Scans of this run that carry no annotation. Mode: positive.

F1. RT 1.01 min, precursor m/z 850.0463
807.9999 999
808.9821 225
675.9894 186
341.0197 171
448.2420 155
809.5078 155
516.6858 126
372.7371 110
254.8200 103
502.9291 101
211.0522 99
544.6401 99
498.7339 97
787.5945 97
803.1011 97
500.4090 92
138.9063 90
808.1105 90
809.9980 90
602.5431 88
321.2351 85
392.7090 83
366.7664 79
833.5114 79
535.6495 76
432.7018 74
734.6950 74
812.9445 74
651.6723 67
813.6248 61

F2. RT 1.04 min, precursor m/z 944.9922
944.9999 999
188.1336 860
283.0715 683
898.3316 658
427.7332 632
710.3036 582
319.8364 557
664.4872 557
568.6044 531
546.6320 518
639.8617 518
587.6895 506
587.7811 506
940.8945 481
698.7589 443
726.4098 443
835.7280 443
944.9859 443
700.8887 417
610.5525 405
558.8110 392
663.6829 392
733.5853 354
602.5430 341
736.4255 341
639.5851 303
770.3784 303
374.7315 291
744.0352 291

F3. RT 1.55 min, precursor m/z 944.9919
944.9981 999
928.2009 366
308.7991 337
914.3356 331
613.5090 290
616.9012 285
362.2202 279
138.1555 273
877.5474 261
896.8082 261
436.0707 256
731.7031 256
698.4919 232
513.9518 226
747.7498 215
783.8120 215
577.8001 209
828.5269 203
614.1345 197
740.7593 197
629.8303 192
666.4727 186
893.8936 186
474.9415 180
551.8412 180
703.7555 180
850.0277 180
653.6842 168
753.5720 163
942.0486 163
926.6451 157
933.7750 145
527.0950 134

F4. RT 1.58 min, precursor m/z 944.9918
945.0001 999
82.9447 830
939.8962 807
580.7426 771
312.0423 759
308.9529 722
251.0833 710
623.5948 674
644.0027 614
908.6042 614
636.6686 590
582.7180 530
702.1112 530
748.6743 506
365.1849 482
731.2839 482
518.9483 469
756.7186 469
430.8023 457
307.8078 421
800.4341 409
437.7952 385
728.4161 385
814.1080 385
791.4440 301

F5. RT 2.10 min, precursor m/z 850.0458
807.9971 999
810.0156 199
548.8612 134
492.2299 115
644.7695 112
674.5902 106
741.3923 102
574.9080 95
602.8512 91
369.9755 89
694.9761 89
582.6842 87
809.0106 80
610.0670 78
678.9135 74
631.0130 67
544.5803 63
582.9722 61
474.9111 56
563.9597 56
806.2823 56
686.7728 52
789.8395 52
507.7917 50

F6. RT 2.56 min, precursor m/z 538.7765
155.0822 999
127.0861 810
244.1257 254
462.2439 224
253.1358 201
340.1627 199
413.7178 157
410.1856 155
538.7742 142
461.2137 138
226.1147 132
66.0203 130
323.0230 126
322.2089 124
344.9999 124
413.2633 124
207.0716 120
372.2272 120
504.3528 120
133.9771 116
155.0424 116
341.1596 116
462.7476 116
461.7444 114
433.2317 112
479.3793 112
98.0584 110
119.0650 110
245.1356 110
398.9107 110
230.0724 104
252.1351 102
487.2632 102
486.2720 100
357.2020 98
373.2251 96

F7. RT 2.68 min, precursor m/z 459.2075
127.0875 999
155.0802 595
244.1305 387
331.1595 277
147.0776 233
128.0923 216
110.0713 200
380.1951 162
307.1246 157
420.1943 145
274.1582 131
245.1406 123
166.0529 121
353.1410 121
209.0932 119
382.1685 119
442.2360 118
407.1796 116
425.6847 116
115.0890 114
444.2071 114
139.0917 112
156.0858 112
305.1316 112
165.1013 111
252.0954 111
266.1126 111
185.0938 109
381.1510 109
430.6867 109
430.7259 109
273.1369 105
454.2515 105
212.0980 104

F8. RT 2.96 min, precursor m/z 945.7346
943.9903 999
252.1308 162
333.1403 131
297.1457 114
513.1945 114
245.1277 108
244.1359 99
708.8372 97
893.7026 97
132.9848 95
147.8481 93
805.3676 93
674.2232 89
467.2825 88
672.8509 86
758.0911 84
944.1172 84
851.1718 82
943.5920 82
758.1293 80
138.0549 78
366.1367 78
690.2515 78
283.1151 76
750.0285 76
788.4764 76
452.2621 72
866.7506 70
931.4795 70
940.7974 70
534.1923 68
903.8518 68
368.1002 67
850.7195 67
524.7559 65
689.0143 65

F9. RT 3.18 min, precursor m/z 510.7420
244.1293 999
389.1790 664
226.1222 419
147.0752 343
130.0474 320
371.1732 283
208.1112 243
101.0727 216
354.1825 195
292.1284 193
228.1062 174
394.0750 174
136.0819 172
486.2322 170
261.1205 163
130.9616 159
137.0780 157
227.1011 153
249.0839 149
344.1548 149
136.1092 134
311.1509 134
86.0933 130
361.1931 130
243.9993 128
500.2280 128
198.1252 126
480.4636 126
150.9998 124
209.0923 124
390.1826 124
209.1276 119
278.1567 119
265.1341 113
253.0400 111
297.6840 111

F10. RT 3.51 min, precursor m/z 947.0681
203.1024 999
943.9938 779
945.0037 269
204.1086 172
515.9954 130
124.9848 122
245.1342 122
549.7233 115
178.0958 113
897.0763 113
519.2518 112
186.0837 110
366.1416 110
612.8347 110
165.0605 107
126.0516 105
245.0906 96
332.1667 96
326.1512 95
769.1993 95
618.2154 93
351.1453 91
418.1901 91
941.7925 91
500.9079 90
144.0586 88
910.1808 86
843.8000 85
944.0883 85
226.0856 81
238.1169 81
239.8563 81
876.4409 81
570.9256 79
639.0182 79
787.9080 79

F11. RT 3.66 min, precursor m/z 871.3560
871.3553 999
724.2848 177
136.0651 132
211.1389 128
101.0813 121
464.2238 121
470.2480 118
198.0916 116
689.1031 116
372.0946 114
328.0800 112
402.2166 111
213.1599 107
424.1437 107
237.1300 103
453.0361 103
167.0816 102
120.0822 95
239.1116 95
379.1470 95
244.1608 93
526.7068 93
668.3416 93
807.1570 93
367.2007 89
412.0919 87
126.0537 86
589.2427 86
869.2691 86
869.3453 86
571.1104 82
577.3172 82
645.0822 82
829.9572 82
628.3340 80
701.5945 80

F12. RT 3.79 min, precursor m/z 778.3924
279.1341 999
504.2409 443
280.1340 175
250.0919 151
505.2492 147
679.3448 145
506.2471 143
315.1434 140
115.0838 136
736.0455 136
592.2479 130
168.0491 128
662.2939 128
764.4480 126
55.9046 121
266.1124 121
382.1721 121
227.1208 115
372.1004 115
321.1268 112
679.1876 112
133.0605 110
507.9676 110
64.9713 108
411.1401 108
395.2143 106
397.6568 106
508.2305 106
526.1320 104
414.2698 102
485.1896 100
761.4116 100
127.0869 99
507.2227 99
487.2186 97
508.3112 97

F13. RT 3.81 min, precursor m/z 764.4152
764.4174 999
649.3911 146
746.3978 82
650.3883 80
550.3235 51
425.2394 43
677.3829 41
659.3841 41
571.2955 40
394.0809 38
212.1569 35
101.0673 33
631.8068 33
716.2448 33
168.0594 32
128.0793 31
379.1624 31
427.1375 31
631.3764 31
340.0147 30
410.0847 29
414.2212 29
211.1491 29
460.1679 29
138.0572 28
405.1962 28
532.3010 28
632.4166 28
528.3366 28
557.2288 28
652.3933 28
242.0005 27
395.0684 27
398.1246 27
525.2933 27
261.1290 27

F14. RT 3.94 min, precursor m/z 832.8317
229.1544 999
230.1554 356
583.3020 189
798.3089 153
317.1653 151
355.1685 125
520.2622 125
640.2296 121
607.9673 117
429.1121 114
670.3116 110
211.1419 108
629.9698 108
740.3643 108
543.9078 104
711.1417 104
136.0697 102
230.2028 100
521.7732 100
214.1160 97
390.1137 97
477.8050 97
527.2546 95
556.2441 95
159.0706 93
331.1660 93
575.9952 91
91.9005 89
228.7776 89
641.2007 89
212.1483 85
405.1084 85
579.4641 83
259.0710 79
728.9202 79
328.2278 78

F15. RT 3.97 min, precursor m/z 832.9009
229.1543 999
583.3031 324
584.3170 173
395.4560 171
155.0820 157
565.3013 157
639.1922 147
393.1784 142
133.0629 140
244.1329 134
230.1840 132
469.0205 132
375.1708 130
798.3018 130
551.2968 122
120.0801 118
262.1196 118
759.3181 118
412.1406 116
787.8854 114
355.1611 111
614.2674 111
413.1800 109
558.7930 109
174.8582 107
498.2157 107
585.3084 107
720.3264 107
746.1687 107
366.1351 105
780.4329 105
565.5234 103
799.3151 103
441.1775 99
512.8842 99
470.2052 97

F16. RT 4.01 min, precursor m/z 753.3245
136.0753 999
248.0885 976
393.1349 453
133.0622 439
412.1443 382
231.0593 370
279.0963 368
411.1485 211
213.0467 190
87.0718 178
250.0573 166
422.1686 162
530.1934 157
248.1286 155
641.2859 152
523.8728 148
79.9256 145
137.0780 145
489.2175 145
212.0671 143
281.0984 143
277.1628 141
394.1385 141
110.0684 136
280.1327 136
294.1787 136
235.1200 134
219.1717 129
475.2271 129
676.8272 129
690.9725 129
750.5077 129
130.0690 127
201.0402 127
249.0901 127
502.0158 122

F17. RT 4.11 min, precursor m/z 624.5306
622.0252 999
116.0742 157
307.6656 90
591.5373 82
202.1015 81
173.0923 76
372.7259 76
476.9494 75
374.2203 72
477.0188 72
617.7951 72
365.9639 71
580.9197 71
622.9246 71
254.0466 70
279.1390 70
371.9741 70
412.0034 66
420.6997 66
588.2590 66
88.0409 65
136.0768 65
292.1639 65
137.0829 62
366.0590 62
406.2255 62
139.0448 61
313.0192 60
392.2368 58
416.8717 58
496.8894 58
419.2332 57
255.2393 56
517.9704 55
518.8485 55
563.9880 55

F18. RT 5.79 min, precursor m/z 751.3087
437.1927 999
337.1061 627
438.1913 254
437.2491 240
187.1455 162
571.2963 149
231.1654 146
319.0518 146
130.0601 144
439.3273 140
335.2084 133
80.9455 131
181.1009 129
209.1178 125
183.2123 120
129.1120 118
171.0389 118
120.0889 116
231.1019 116
173.0780 114
329.1182 114
353.0217 114
271.0647 111
631.2582 111
543.7368 109
580.8818 109
660.2114 109
338.2616 107
418.9893 107
192.9662 105
229.1087 105
326.7891 103
414.2097 101
439.1937 101
441.1917 101
232.8367 98

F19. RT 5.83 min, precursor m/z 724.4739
437.1918 999
438.1940 360
441.1994 256
310.2706 169
351.1189 70
325.9019 67
398.2638 64
437.1393 62
215.0945 61
442.2036 61
146.1346 60
378.0564 60
367.2200 59
335.9402 56
368.1348 54
455.2053 54
457.2476 54
425.0451 52
343.0789 51
440.7699 51
505.7511 51
566.1665 51
217.1372 50
561.1309 50
229.8282 49
280.8521 49
586.0288 49
235.9714 48
413.0531 48
447.9227 48
373.9897 47
625.0400 47
266.1256 46
285.1291 46
310.3135 46
436.1827 46

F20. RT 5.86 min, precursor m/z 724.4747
437.1962 999
310.2704 252
438.1960 230
140.0663 131
190.0391 112
199.1058 110
289.2795 105
441.1900 100
437.2835 96
439.2329 96
217.1987 93
298.1232 93
448.8192 90
159.9956 88
307.9472 88
441.9266 87
410.9508 85
565.3201 82
556.8866 80
344.1806 78
379.0271 78
439.2042 78
332.1398 77
337.1066 77
135.0029 75
430.8846 75
438.2567 72
477.9005 72
724.4830 72
431.7475 71
552.8783 71
646.1583 71
356.9127 69
359.7877 68
408.9504 68
454.8024 68

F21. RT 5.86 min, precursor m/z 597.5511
310.2706 999
311.2730 213
134.0254 111
312.7519 105
484.9446 103
419.2413 98
244.0708 95
342.0192 95
233.1157 92
314.8613 92
423.2233 92
380.0030 90
419.1151 84
441.1580 82
271.0383 81
280.1129 81
523.0226 77
219.0600 76
483.2520 74
336.0640 73
254.8202 71
312.3091 69
413.2535 69
312.2766 68
449.8643 68
288.2931 65
107.9763 63
288.1142 63
313.1458 63
405.8249 63
435.0375 63
361.9855 61
393.4464 61
277.9413 60
320.8685 60
393.8408 60

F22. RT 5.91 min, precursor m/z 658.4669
244.2626 999
437.1912 231
245.2635 169
197.0215 93
423.4686 84
357.1380 79
377.1949 75
301.9314 69
502.0962 66
263.0988 65
486.0308 65
451.1173 62
265.1826 61
361.9061 61
322.0518 60
515.2728 60
397.0585 58
563.1243 58
620.9117 56
228.8137 53
299.1675 53
371.1655 53
549.1172 51
553.4112 51
329.8287 50
449.3542 50
471.1754 50
192.1495 49
310.2748 49
316.9635 49
457.0562 49
336.9683 48
514.1093 47
452.8035 46
629.1117 46
261.1548 45

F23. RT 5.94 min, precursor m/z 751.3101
437.1910 999
438.1924 392
337.1049 199
336.1297 176
430.1794 137
195.1149 134
262.0069 134
615.8401 123
460.9703 116
290.7420 109
249.1686 107
337.1436 107
380.2279 106
646.1230 104
394.2118 102
484.9053 100
632.0272 100
354.1204 98
471.1411 98
50.0738 95
435.0376 95
219.1189 93
328.1774 93
439.2478 93
461.1539 93
275.0128 90
216.1015 88
621.0308 88
166.9198 86
181.7862 86
416.9570 86
429.9444 86
142.0682 84
513.8796 84
596.1345 83
136.0814 81

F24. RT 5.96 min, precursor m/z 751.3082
437.1938 999
337.1025 641
336.1208 463
438.1976 272
338.1037 233
336.1769 198
484.1044 176
370.9702 145
84.9774 140
280.7121 140
157.0986 138
398.0336 138
589.9910 138
102.0570 136
216.8706 132
359.8141 132
333.2166 130
624.2648 130
337.2056 125
440.2030 125
308.7815 123
275.0951 114
296.0605 114
374.8550 114
302.0212 112
337.1452 112
410.1372 110
489.9171 110
233.1278 108
677.0654 105
622.2945 103
135.0006 101
729.8435 99
186.1731 97
241.8120 97
487.9786 97

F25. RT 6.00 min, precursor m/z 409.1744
409.1724 999
107.1064 120
163.0744 120
119.0816 104
196.1214 104
376.1765 98
292.9868 93
123.0411 90
115.0369 88
333.1333 87
177.1632 80
233.1704 80
407.0273 79
136.9292 74
246.0781 74
95.0834 71
244.0336 71
288.9483 71
296.9746 71
374.7782 71
175.0344 68
277.9380 68
89.0586 65
195.1232 65
225.0884 65
287.1972 62
316.9849 58
405.7970 58
339.9673 55

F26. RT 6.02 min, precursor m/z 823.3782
437.1937 999
438.1941 328
409.1707 119
439.1984 33

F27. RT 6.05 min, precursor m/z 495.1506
437.1941 999
438.1917 551
301.6898 135
320.2137 132
274.0905 124
299.9589 124
146.9961 122
269.0750 122
114.0646 120
184.0743 120
260.1312 120
174.9844 118
303.1211 118
285.1425 116
304.1324 116
130.1575 111
414.9946 109
228.0656 107
199.1647 101
227.0401 101
412.9359 99
291.7427 93
296.9437 92
351.1452 92
108.9805 88
189.9843 88
287.1332 88
164.9251 86
199.1170 86
306.1534 86
133.0858 84
341.0861 84
268.7946 78
355.2322 76
273.8338 74
437.3334 65

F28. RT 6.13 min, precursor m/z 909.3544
437.1932 999
438.1942 252
311.2582 134
495.1513 133
499.1612 92
497.1492 58
496.2692 52
491.1262 38
312.2619 35
439.2015 35
120.0802 30

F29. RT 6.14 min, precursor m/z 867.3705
453.1677 999
454.1701 285
455.1670 121

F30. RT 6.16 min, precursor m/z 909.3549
437.1931 999
438.1942 231
495.1477 120
311.2556 108
492.1324 95
510.1505 53
110.0789 47
496.1598 47
472.1555 43
272.1259 40
497.1495 40
229.7860 40
478.3091 39
509.2574 39
186.0809 35
490.1591 34
258.0992 33
365.0859 33
375.1784 33
197.0773 33
491.1477 33
439.2021 32
601.2463 32
104.0568 31
499.1719 31
661.0845 31
216.0488 30
582.1755 30

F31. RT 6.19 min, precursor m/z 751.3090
437.1927 999
337.1043 432
438.1955 236
439.2027 74
338.1086 72
437.2799 58
224.0338 57
529.1232 56
393.2730 54
217.1430 52
281.1353 51
201.0967 50
373.7245 48
386.1817 48
135.0053 47
437.3112 43
88.0260 41
321.7166 41
402.8071 40
86.0952 39
441.1706 39
356.2033 38
337.1582 37
346.0937 36
439.2437 36
205.9347 36
415.2134 36
455.2053 36
707.9928 36
332.0131 34
339.1025 34
359.3731 34
368.8026 34
569.1788 34
564.1345 33
374.4127 32

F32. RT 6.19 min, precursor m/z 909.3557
437.1927 999
438.1944 260
495.1490 191
497.1407 124
491.1275 86
499.1608 76
496.1567 69
509.1499 69
439.2036 64
120.0845 49
381.4189 49
303.1244 48
400.1345 47
499.2008 46
391.1550 44
241.8399 40
146.0649 40
740.1156 40
260.1953 39
234.0120 37
369.9029 37
447.2415 37
408.8661 35
436.4817 35
440.1941 35
130.1008 35
374.8128 35
272.8183 34
394.8989 34
144.8781 33
289.1004 33
332.0927 33
625.3979 33
905.7301 33
730.2466 33
223.7840 32

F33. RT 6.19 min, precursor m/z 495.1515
437.1943 999
195.0403 265
438.1934 234
189.0366 232
166.0375 185
176.0642 160
113.0023 141
124.9947 141
286.2951 141
392.1581 133
279.1722 129
385.9903 126
316.0653 122
311.9615 118
311.2598 114
221.1215 112
190.0364 110
242.9603 108
141.0939 104
353.0215 104
154.0489 102
267.0929 100
185.0168 93
277.0737 93
383.1913 93
439.1521 93
441.8013 89
209.0587 87
165.0234 85
165.0886 83
415.0514 73
441.7512 73
437.9386 66
180.0269 54
223.1510 50

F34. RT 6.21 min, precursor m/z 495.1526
437.1965 999
184.0711 822
195.0409 538
438.1917 509
83.0479 248
196.0454 226
311.2550 220
137.1316 217
189.0348 197
439.2033 150
263.0408 146
84.0837 144
165.0284 142
176.1802 133
369.1729 131
124.9158 129
87.1034 123
197.1862 121
163.0465 119
353.0289 119
119.0910 115
180.1123 113
227.0491 111
245.0905 107
335.2628 105
147.1119 103
365.0860 103
155.0027 100
201.1192 98
333.0171 98
71.0503 94
124.9996 94
127.0153 92
181.0232 92
292.9630 92
274.9468 90

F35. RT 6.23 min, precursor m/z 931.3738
517.1719 999
437.1931 726
516.3069 325
518.1725 288
518.2551 261
496.1996 256
519.1793 209
438.1983 207
517.2991 199
222.1364 177
217.1253 170
201.1219 157
370.2161 157
367.2578 155
454.2215 155
511.9568 155
591.2758 153
159.0879 150
380.1888 148
349.1215 143
245.1183 140
120.0822 138
299.1640 135
400.4006 135
425.1801 133
517.2643 133
386.2166 130
517.9179 125
119.0866 123
241.1447 123
437.2583 123
439.1309 123
491.4228 123
517.8027 123
722.3333 123
849.4559 123

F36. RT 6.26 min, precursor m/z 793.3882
437.1913 999
438.1956 276
215.8880 188
605.5559 188
544.9976 178
437.2625 173
564.9937 167
226.0944 160
518.1693 160
723.4344 155
624.7563 149
229.2107 147
618.9119 147
693.8652 147
437.1171 144
630.1591 142
653.3280 142
379.1864 139
388.9757 139
412.1928 139
374.2586 136
530.0562 136
409.0588 134
556.3049 134
626.9346 131
606.5660 129
375.0281 126
517.1541 126
545.2018 126
565.0788 124
576.1762 124
466.9475 121
467.9231 121
530.8986 121
619.3670 121
658.8373 121

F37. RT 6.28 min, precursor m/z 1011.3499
517.1670 999
518.1729 385
437.1978 278
483.2783 105
495.1925 103
188.1571 102
87.1015 96
460.2536 87
615.1448 84
533.9584 80
606.5909 80
749.4304 80
921.4120 77
519.1707 75
557.2903 73
748.8428 73
230.0785 71
119.0824 70
220.0586 70
496.1852 70
196.0796 69
284.1230 68
292.1252 68
533.3201 68
550.3293 68
613.3536 68
305.8474 66
535.1718 65
711.4123 65
438.2106 64
754.3416 64
845.8683 60
204.1045 59
516.7768 59
960.7805 59
308.9912 56

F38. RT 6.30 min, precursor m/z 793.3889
437.1943 999
438.1941 440
517.1732 247
260.0029 145
439.1941 138
309.1554 128
268.2767 103
511.1973 100
349.8501 98
605.5454 98
410.1735 97
195.1037 94
160.0323 92
437.2635 91
120.0815 89
318.2638 88
327.1914 86
473.1928 86
379.1915 85
382.1840 85
129.1006 83
439.2270 81
677.2363 81
338.9271 80
662.0868 80
577.2697 78
377.1790 77
722.9964 77
438.2651 75
156.0688 74
420.0273 71
673.1349 71
490.1504 69
437.1464 68
352.8683 66
413.8939 66

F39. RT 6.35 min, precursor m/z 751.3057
437.1924 999
438.1981 371
337.1033 352
226.0855 59
439.2051 57
110.0727 53
338.1048 53
99.0451 53
476.2115 51
335.2258 51
151.0975 48
357.3936 48
337.1435 47
346.2194 47
137.1362 46
339.2522 46
281.0952 43
567.1554 43
437.5080 43
336.1259 41
334.3206 40
440.9075 40
337.2035 40
338.1952 39
335.2736 38
365.1847 38
326.1494 38
339.1394 38
338.3070 37
260.0926 36
235.1049 35
339.1094 33
383.9153 33
535.0613 32
263.0247 32
334.2371 32

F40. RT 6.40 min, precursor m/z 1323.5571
437.1909 999
495.1501 892
497.1491 606
496.1540 441
438.1974 301
491.1286 153
909.3537 125
489.1416 119
498.1531 119
499.1658 116
495.2517 94
869.3563 92
818.1057 85
453.1760 79
439.2062 76
174.8897 74
545.2114 71
906.3380 71
1079.1134 71
760.0961 70
151.0877 68
437.2389 68
867.4193 68
869.4103 67
907.3376 65
500.1717 64
910.3185 62
912.3469 62
441.6676 61
492.1429 61
492.8961 61
497.2573 61
867.4771 61
359.4334 59
828.3665 59
956.9761 59

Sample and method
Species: Homo sapiens
Mass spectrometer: maXis
This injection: material: mouth rinse; method: C18 reversed-phase, positive ESI, maXis qTOF
Dataset: Cross Sectional CF Sputum Samples
